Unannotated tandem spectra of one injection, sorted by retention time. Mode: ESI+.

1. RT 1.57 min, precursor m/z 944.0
mz | Abund
134.0 | 6
279.2 | 6
320.6 | 7
401.2 | 7
648.7 | 7
865.9 | 7
926.3 | 7
943.7 | 6
944.0 | 100

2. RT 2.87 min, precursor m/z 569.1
mz | Abund
85.3 | 10
316.0 | 12
334.0 | 93
335.0 | 30
336.0 | 66
344.0 | 63
344.6 | 9
346.0 | 9
567.3 | 10
569.1 | 100

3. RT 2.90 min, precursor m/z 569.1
mz | Abund
302.0 | 7
304.0 | 8
334.0 | 56
335.0 | 17
336.0 | 34
344.0 | 19
345.0 | 16
346.0 | 10
569.1 | 100
569.3 | 12

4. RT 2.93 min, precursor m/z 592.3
mz | Abund
238.2 | 5
263.1 | 6
276.1 | 100
277.1 | 26
281.0 | 5
317.2 | 8
339.1 | 11
402.1 | 6
484.8 | 6
517.3 | 5

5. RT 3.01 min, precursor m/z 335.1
mz | Abund
133.1 | 2
207.1 | 2
214.0 | 3
232.0 | 6
233.0 | 5
235.0 | 4
272.0 | 3
273.0 | 3
290.0 | 2
335.1 | 100

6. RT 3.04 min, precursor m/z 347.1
mz | Abund
249.1 | 72
250.1 | 17
251.1 | 28
259.0 | 7
274.1 | 6
285.1 | 7
287.0 | 6
332.1 | 13
347.0 | 6
347.1 | 100

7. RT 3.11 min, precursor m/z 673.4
mz | Abund
194.1 | 7
400.0 | 7
413.3 | 8
414.3 | 7
453.0 | 9
611.8 | 8
669.4 | 7
673.0 | 9
673.4 | 100
673.5 | 9

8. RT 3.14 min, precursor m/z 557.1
mz | Abund
135.0 | 6
210.1 | 6
262.1 | 22
268.1 | 5
290.1 | 100
291.1 | 20
308.1 | 9
422.2 | 5
543.1 | 5
543.3 | 8

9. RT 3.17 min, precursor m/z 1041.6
mz | Abund
113.1 | 16
131.1 | 46
337.2 | 28
355.2 | 46
356.2 | 21
373.2 | 38
391.2 | 18
503.3 | 21
521.3 | 100
1041.6 | 30

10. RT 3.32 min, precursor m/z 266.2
mz | Abund
93.6 | 9
112.6 | 11
139.0 | 9
156.0 | 12
166.1 | 9
186.0 | 11
216.6 | 9
219.2 | 48
241.1 | 9
266.2 | 100

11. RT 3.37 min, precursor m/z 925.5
mz | Abund
291.2 | 9
309.2 | 11
327.2 | 15
345.2 | 11
445.2 | 9
463.2 | 60
464.2 | 28
922.0 | 100
923.0 | 20
925.5 | 7

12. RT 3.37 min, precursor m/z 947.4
mz | Abund
485.2 | 100
486.2 | 33
487.2 | 13
944.0 | 7

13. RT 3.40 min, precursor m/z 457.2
mz | Abund
189.1 | 3
223.1 | 3
282.3 | 3
295.4 | 3
376.0 | 3
393.1 | 3
437.2 | 4
438.2 | 3
438.9 | 4
457.2 | 100

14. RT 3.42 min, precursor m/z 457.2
mz | Abund
337.1 | 3
396.0 | 3
410.0 | 5
412.0 | 4
413.0 | 3
418.6 | 3
448.4 | 3
456.9 | 3
457.1 | 3
457.2 | 100

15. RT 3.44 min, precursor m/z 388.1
mz | Abund
117.1 | 1
132.1 | 3
133.1 | 1
172.1 | 1
222.1 | 1
257.0 | 4
293.1 | 1
311.3 | 1
327.5 | 1
388.0 | 100

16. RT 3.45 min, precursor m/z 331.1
mz | Abund
137.1 | 5
168.1 | 6
194.0 | 5
197.9 | 5
214.0 | 4
239.1 | 16
240.1 | 5
243.0 | 5
258.0 | 9
331.1 | 100

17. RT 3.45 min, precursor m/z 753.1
mz | Abund
388.0 | 100
389.0 | 13
390.0 | 44
391.0 | 6
406.1 | 6

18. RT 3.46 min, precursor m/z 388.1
mz | Abund
132.1 | 8
147.1 | 5
223.1 | 6
275.0 | 5
312.2 | 7
323.1 | 4
335.7 | 5
343.1 | 4
369.1 | 4
388.1 | 100

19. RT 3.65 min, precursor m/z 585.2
mz | Abund
95.8 | 10
100.3 | 11
216.0 | 17
313.2 | 10
315.1 | 100
316.1 | 22
316.1 | 10
317.1 | 10
342.4 | 9
480.6 | 10

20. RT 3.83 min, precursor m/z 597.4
mz | Abund
173.1 | 8
281.2 | 9
282.2 | 7
298.5 | 10
299.2 | 100
300.2 | 34
301.2 | 17
445.1 | 9
476.8 | 9
549.2 | 9

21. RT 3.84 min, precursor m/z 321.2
mz | Abund
68.3 | 3
107.1 | 4
192.0 | 5
241.0 | 3
252.4 | 4
254.1 | 4
296.1 | 4
319.1 | 8
321.1 | 5
321.2 | 100

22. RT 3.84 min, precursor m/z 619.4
mz | Abund
321.2 | 100
322.2 | 23
323.2 | 5
339.2 | 32
340.2 | 9

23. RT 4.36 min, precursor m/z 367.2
mz | Abund
95.1 | 5
135.1 | 6
237.6 | 5
250.4 | 6
331.3 | 6
355.4 | 6
365.1 | 6
367.2 | 7
367.2 | 100
367.3 | 5

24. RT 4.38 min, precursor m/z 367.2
mz | Abund
160.5 | 2
192.1 | 3
202.1 | 2
236.9 | 3
243.6 | 2
255.1 | 2
287.0 | 2
350.3 | 2
365.3 | 2
367.2 | 100

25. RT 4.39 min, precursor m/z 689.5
mz | Abund
135.1 | 10
159.1 | 6
281.2 | 6
285.2 | 14
291.2 | 6
310.2 | 8
327.2 | 14
327.8 | 6
345.2 | 100
346.2 | 42

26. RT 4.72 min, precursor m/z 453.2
mz | Abund
244.9 | 4
437.3 | 5
453.2 | 100

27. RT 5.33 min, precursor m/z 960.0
mz | Abund
216.1 | 5
341.3 | 6
482.9 | 5
514.9 | 6
724.7 | 7
840.2 | 7
873.6 | 6
895.7 | 5
904.4 | 5
960.0 | 100

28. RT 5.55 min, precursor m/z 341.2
mz | Abund
133.1 | 9
135.0 | 10
135.1 | 9
145.1 | 9
281.2 | 24
282.2 | 11
339.1 | 10
339.3 | 13
339.3 | 12
341.2 | 100

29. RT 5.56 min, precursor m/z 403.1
mz | Abund
117.4 | 7
127.0 | 8
134.0 | 8
243.7 | 8
295.7 | 8
363.2 | 100
364.2 | 34
373.8 | 10
381.2 | 35
382.2 | 13

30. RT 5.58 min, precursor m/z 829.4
mz | Abund
363.2 | 37
364.2 | 14
381.2 | 10
415.1 | 35
416.1 | 27
489.2 | 100
490.2 | 44
491.2 | 34
507.2 | 14
829.4 | 19

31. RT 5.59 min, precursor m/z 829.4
mz | Abund
363.2 | 40
364.2 | 11
415.1 | 31
417.1 | 16
433.2 | 10
489.2 | 100
490.2 | 25
491.2 | 31
507.2 | 36
829.4 | 12

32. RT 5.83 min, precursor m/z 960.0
mz | Abund
227.0 | 6
271.0 | 6
463.1 | 6
678.8 | 6
707.9 | 8
839.7 | 6
841.3 | 7
957.5 | 6
959.8 | 7
960.0 | 100

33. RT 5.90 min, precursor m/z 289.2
mz | Abund
70.0 | 5
112.9 | 5
131.2 | 6
135.0 | 5
177.0 | 7
215.1 | 5
231.6 | 5
233.1 | 42
289.1 | 7
289.2 | 100

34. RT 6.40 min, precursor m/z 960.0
mz | Abund
176.0 | 6
371.2 | 7
589.1 | 6
755.7 | 7
874.4 | 6
878.1 | 6
883.6 | 7
890.8 | 6
905.4 | 7
960.0 | 100

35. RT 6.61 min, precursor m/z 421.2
mz | Abund
147.0 | 8
155.0 | 7
195.0 | 7
227.0 | 10
256.9 | 8
311.1 | 7
321.1 | 18
380.2 | 9
391.4 | 8
421.2 | 100

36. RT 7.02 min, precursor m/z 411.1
mz | Abund
92.7 | 4
200.9 | 4
274.9 | 4
301.1 | 4
312.3 | 4
367.2 | 4
371.2 | 5
375.3 | 4
409.3 | 4
411.1 | 100

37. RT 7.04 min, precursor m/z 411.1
mz | Abund
215.1 | 6
321.2 | 5
333.1 | 5
337.5 | 6
348.0 | 5
368.9 | 5
371.2 | 4
389.8 | 5
409.2 | 5
411.1 | 100

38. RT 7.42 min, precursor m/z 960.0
mz | Abund
227.0 | 7
569.2 | 7
734.7 | 7
762.7 | 7
836.4 | 7
839.7 | 8
845.8 | 7
856.6 | 7
888.1 | 7
960.0 | 100

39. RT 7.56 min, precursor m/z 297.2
mz | Abund
118.9 | 7
159.0 | 11
161.1 | 9
201.9 | 9
228.9 | 7
234.0 | 9
238.8 | 8
241.6 | 7
295.1 | 7
297.2 | 100

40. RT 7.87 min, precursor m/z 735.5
mz | Abund
226.9 | 7
291.2 | 6
379.2 | 100
380.2 | 15
381.2 | 10
382.2 | 6
385.8 | 6
397.2 | 28
398.2 | 17
399.2 | 9

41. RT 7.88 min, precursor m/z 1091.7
mz | Abund
330.9 | 5
379.2 | 100
380.2 | 32
381.2 | 7
397.2 | 38
398.2 | 6
735.5 | 45
735.6 | 5
736.5 | 32
737.5 | 13

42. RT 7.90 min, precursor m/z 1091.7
mz | Abund
378.2 | 5
379.2 | 100
380.2 | 26
381.2 | 4
397.2 | 36
398.2 | 11
735.5 | 43
736.5 | 16
737.5 | 7

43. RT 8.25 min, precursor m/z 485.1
mz | Abund
135.1 | 2
298.1 | 2
298.9 | 2
301.1 | 2
313.8 | 2
403.3 | 2
427.9 | 2
453.7 | 2
475.6 | 2
485.1 | 100

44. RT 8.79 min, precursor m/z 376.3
mz | Abund
153.0 | 9
184.9 | 9
200.2 | 10
229.8 | 11
238.5 | 8
277.1 | 12
329.0 | 8
353.0 | 9
376.2 | 12
376.3 | 100

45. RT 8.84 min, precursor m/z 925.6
mz | Abund
227.0 | 7
247.9 | 7
319.9 | 8
400.6 | 8
678.0 | 10
790.0 | 12
918.4 | 7
922.0 | 100
922.2 | 8
923.0 | 39

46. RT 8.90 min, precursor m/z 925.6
mz | Abund
226.9 | 9
248.9 | 6
370.9 | 5
634.9 | 5
678.0 | 7
790.0 | 11
865.4 | 5
922.0 | 100
923.0 | 45
924.0 | 6

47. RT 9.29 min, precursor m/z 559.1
mz | Abund
216.9 | 3
299.1 | 2
301.1 | 2
303.9 | 2
461.3 | 2
510.3 | 2
531.5 | 3
555.8 | 2
559.1 | 100
559.4 | 6

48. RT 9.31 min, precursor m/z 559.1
mz | Abund
288.9 | 5
373.1 | 3
401.3 | 4
418.1 | 4
427.2 | 3
490.9 | 4
525.8 | 4
526.8 | 4
559.1 | 100
559.4 | 5

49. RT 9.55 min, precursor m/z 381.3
mz | Abund
88.6 | 5
98.9 | 5
259.2 | 5
259.3 | 6
283.1 | 4
339.2 | 5
342.4 | 6
365.3 | 4
379.3 | 5
381.3 | 100

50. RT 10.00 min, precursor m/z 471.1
mz | Abund
116.1 | 8
117.1 | 4
128.1 | 7
172.1 | 39
188.1 | 3
286.0 | 10
288.0 | 5
392.6 | 4
468.4 | 4
471.1 | 100

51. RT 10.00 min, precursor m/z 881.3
mz | Abund
172.1 | 23
286.0 | 6
288.0 | 7
296.0 | 5
430.9 | 6
471.1 | 100
472.1 | 39
473.1 | 76
474.1 | 22
475.1 | 12

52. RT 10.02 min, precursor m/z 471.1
mz | Abund
74.9 | 3
116.1 | 12
128.1 | 5
172.1 | 17
173.1 | 4
268.0 | 3
443.1 | 3
469.3 | 4
471.1 | 100
471.3 | 8

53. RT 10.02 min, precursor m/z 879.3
mz | Abund
135.1 | 8
172.1 | 35
227.0 | 12
286.0 | 8
471.1 | 100
472.1 | 22
473.1 | 71
474.1 | 13
475.1 | 14
476.1 | 9

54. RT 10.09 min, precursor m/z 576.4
mz | Abund
169.2 | 8
201.0 | 9
242.9 | 11
249.2 | 8
306.9 | 8
379.9 | 10
438.9 | 8
573.4 | 9
574.4 | 12
576.4 | 100

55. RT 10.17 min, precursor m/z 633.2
mz | Abund
91.0 | 12
159.0 | 11
227.0 | 54
260.1 | 10
362.9 | 24
430.9 | 20
498.9 | 11
555.4 | 10
633.1 | 100
633.2 | 23

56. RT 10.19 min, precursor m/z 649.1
mz | Abund
159.0 | 15
312.3 | 6
378.9 | 6
494.4 | 9
498.9 | 7
565.6 | 6
628.3 | 8
644.9 | 6
647.4 | 7
649.1 | 100

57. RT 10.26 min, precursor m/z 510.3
mz | Abund
166.1 | 6
232.1 | 11
373.7 | 12
374.2 | 7
380.8 | 6
441.3 | 7
474.3 | 7
499.4 | 6
499.9 | 7
510.3 | 100

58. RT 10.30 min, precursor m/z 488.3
mz | Abund
133.0 | 7
159.0 | 6
211.2 | 6
227.0 | 10
254.1 | 7
347.3 | 7
373.2 | 7
477.3 | 8
477.8 | 8
488.3 | 100

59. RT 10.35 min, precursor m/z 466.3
mz | Abund
226.9 | 13
227.1 | 8
245.1 | 9
264.9 | 11
287.4 | 10
294.9 | 9
466.3 | 10
466.3 | 100
466.4 | 9
466.5 | 16

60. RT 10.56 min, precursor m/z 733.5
mz | Abund
173.1 | 10
227.0 | 37
297.2 | 10
362.9 | 13
393.3 | 14
394.3 | 10
395.3 | 10
560.8 | 11
731.1 | 9
733.5 | 100

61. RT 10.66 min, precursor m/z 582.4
mz | Abund
159.0 | 17
225.3 | 13
227.0 | 17
243.9 | 11
378.9 | 10
379.9 | 10
430.9 | 10
446.9 | 10
529.9 | 9
582.4 | 100

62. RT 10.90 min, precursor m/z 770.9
mz | Abund
159.0 | 52
227.0 | 100
294.9 | 13
362.9 | 24
430.9 | 44
498.9 | 47
499.9 | 11
566.9 | 32
634.9 | 20
702.9 | 12

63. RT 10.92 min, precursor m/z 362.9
mz | Abund
58.7 | 7
131.5 | 8
158.9 | 6
159.0 | 77
227.0 | 100
228.0 | 5
229.0 | 6
229.8 | 5
363.1 | 6
363.2 | 8

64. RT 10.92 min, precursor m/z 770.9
mz | Abund
159.0 | 53
227.0 | 100
228.0 | 11
294.9 | 22
362.9 | 47
430.9 | 54
498.9 | 62
566.9 | 48
567.9 | 11
634.9 | 21

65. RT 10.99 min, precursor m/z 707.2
mz | Abund
177.1 | 4
227.0 | 11
430.9 | 5
431.9 | 7
446.9 | 4
566.9 | 4
634.9 | 5
702.9 | 4
705.5 | 5
707.2 | 100

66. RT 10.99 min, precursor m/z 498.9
mz | Abund
159.0 | 13
196.1 | 6
201.0 | 8
216.9 | 6
227.0 | 100
320.9 | 6
362.9 | 27
422.9 | 7
430.9 | 6
496.4 | 6

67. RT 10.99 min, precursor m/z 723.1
mz | Abund
159.0 | 11
227.0 | 10
277.1 | 7
447.9 | 13
494.3 | 8
719.4 | 8
719.5 | 8
721.5 | 18
722.8 | 7
723.1 | 100

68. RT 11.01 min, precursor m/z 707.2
mz | Abund
159.0 | 5
227.0 | 8
263.1 | 4
362.9 | 4
430.9 | 7
705.5 | 3
707.2 | 100
707.3 | 4
707.4 | 3
707.5 | 3

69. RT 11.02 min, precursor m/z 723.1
mz | Abund
140.7 | 5
160.1 | 7
190.9 | 5
227.0 | 8
447.9 | 7
524.1 | 6
598.9 | 6
676.9 | 5
721.5 | 10
723.1 | 100

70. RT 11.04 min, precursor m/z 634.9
mz | Abund
158.8 | 9
159.0 | 61
227.0 | 100
228.0 | 15
229.0 | 9
294.9 | 23
362.9 | 90
430.9 | 86
431.9 | 20
498.9 | 41

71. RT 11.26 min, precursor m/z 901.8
mz | Abund
227.0 | 100
294.9 | 17
362.9 | 28
430.9 | 15
432.2 | 11
498.9 | 23
556.9 | 10
634.9 | 22
702.9 | 14
770.8 | 25

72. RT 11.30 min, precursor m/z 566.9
mz | Abund
149.3 | 11
159.0 | 65
227.0 | 100
294.9 | 24
295.9 | 10
362.9 | 67
430.9 | 31
431.9 | 16
564.9 | 9
565.4 | 14

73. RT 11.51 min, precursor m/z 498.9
mz | Abund
91.0 | 6
159.0 | 37
227.0 | 100
227.0 | 6
228.0 | 11
229.0 | 6
362.9 | 28
363.9 | 6
458.4 | 6
496.3 | 6

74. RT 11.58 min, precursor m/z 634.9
mz | Abund
159.0 | 43
227.0 | 78
228.0 | 13
273.2 | 9
294.9 | 12
362.9 | 100
430.9 | 84
498.9 | 34
566.9 | 10
631.4 | 8

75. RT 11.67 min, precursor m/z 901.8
mz | Abund
159.0 | 35
227.0 | 100
294.9 | 17
362.9 | 37
430.9 | 23
566.9 | 17
634.9 | 24
702.9 | 40
760.8 | 18
770.8 | 36

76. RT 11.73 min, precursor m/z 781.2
mz | Abund
159.0 | 5
227.0 | 17
286.9 | 6
304.3 | 6
430.9 | 11
751.1 | 6
770.9 | 7
779.5 | 10
781.2 | 100
781.5 | 8

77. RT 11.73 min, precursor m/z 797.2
mz | Abund
148.5 | 10
226.9 | 22
298.9 | 9
430.9 | 13
469.3 | 10
523.0 | 8
591.9 | 8
793.5 | 12
795.5 | 10
797.2 | 100

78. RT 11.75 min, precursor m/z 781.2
mz | Abund
159.0 | 8
227.0 | 17
242.9 | 3
362.9 | 5
430.9 | 4
474.9 | 4
647.6 | 3
777.6 | 3
779.5 | 4
781.2 | 100

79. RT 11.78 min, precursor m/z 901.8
mz | Abund
159.0 | 21
227.0 | 100
294.9 | 19
362.9 | 37
364.0 | 17
430.9 | 41
498.9 | 16
566.9 | 20
634.9 | 23
702.9 | 16

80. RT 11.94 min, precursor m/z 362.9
mz | Abund
62.5 | 6
64.2 | 6
91.0 | 6
144.5 | 7
153.4 | 5
159.0 | 71
160.0 | 9
190.4 | 7
227.0 | 100
228.0 | 6

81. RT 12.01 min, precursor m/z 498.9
mz | Abund
159.0 | 29
227.0 | 100
294.9 | 6
362.9 | 24
430.9 | 4
496.8 | 5

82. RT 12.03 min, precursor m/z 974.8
mz | Abund
227.0 | 100
294.9 | 18
362.9 | 26
430.9 | 30
498.9 | 12
566.9 | 16
634.9 | 14
702.9 | 26
770.9 | 28
838.8 | 39

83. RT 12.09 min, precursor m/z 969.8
mz | Abund
151.1 | 13
227.0 | 100
294.9 | 15
362.9 | 40
430.9 | 50
471.8 | 11
634.9 | 13
702.9 | 27
770.9 | 30
830.8 | 12

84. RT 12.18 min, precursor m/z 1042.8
mz | Abund
227.0 | 100
227.9 | 13
294.9 | 23
362.9 | 55
430.9 | 30
498.9 | 35
770.9 | 29
772.9 | 16
838.8 | 17
906.8 | 49

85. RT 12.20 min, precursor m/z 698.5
mz | Abund
159.0 | 29
227.0 | 100
362.9 | 29
430.9 | 59
498.9 | 21
559.1 | 7
566.9 | 31
634.9 | 15
692.9 | 8
698.5 | 49

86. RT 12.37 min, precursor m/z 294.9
mz | Abund
91.0 | 10
91.0 | 7
151.0 | 8
157.4 | 7
159.0 | 100
160.0 | 8
189.0 | 8
226.9 | 39
228.0 | 7
293.3 | 9

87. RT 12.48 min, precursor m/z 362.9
mz | Abund
159.0 | 85
160.0 | 6
219.6 | 7
226.3 | 7
227.0 | 100
228.0 | 10
229.0 | 11
361.4 | 6
363.2 | 7
363.2 | 6

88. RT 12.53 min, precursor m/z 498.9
mz | Abund
159.0 | 30
227.0 | 100
228.0 | 4
294.9 | 11
362.9 | 26
430.9 | 12
496.3 | 4

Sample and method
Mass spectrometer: maXis
Preparation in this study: Compounds in DMSO at 10 mM, pooled from plate wells, analysed by LC-MS/MS on a maXis qTOF.
Source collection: NIH clinical collection plate
Extract: DMSO
Run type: standard
Material: pooled drug library compounds in DMSO
Dataset: FDA(Selleckchemicals) NIHcollectionIandII
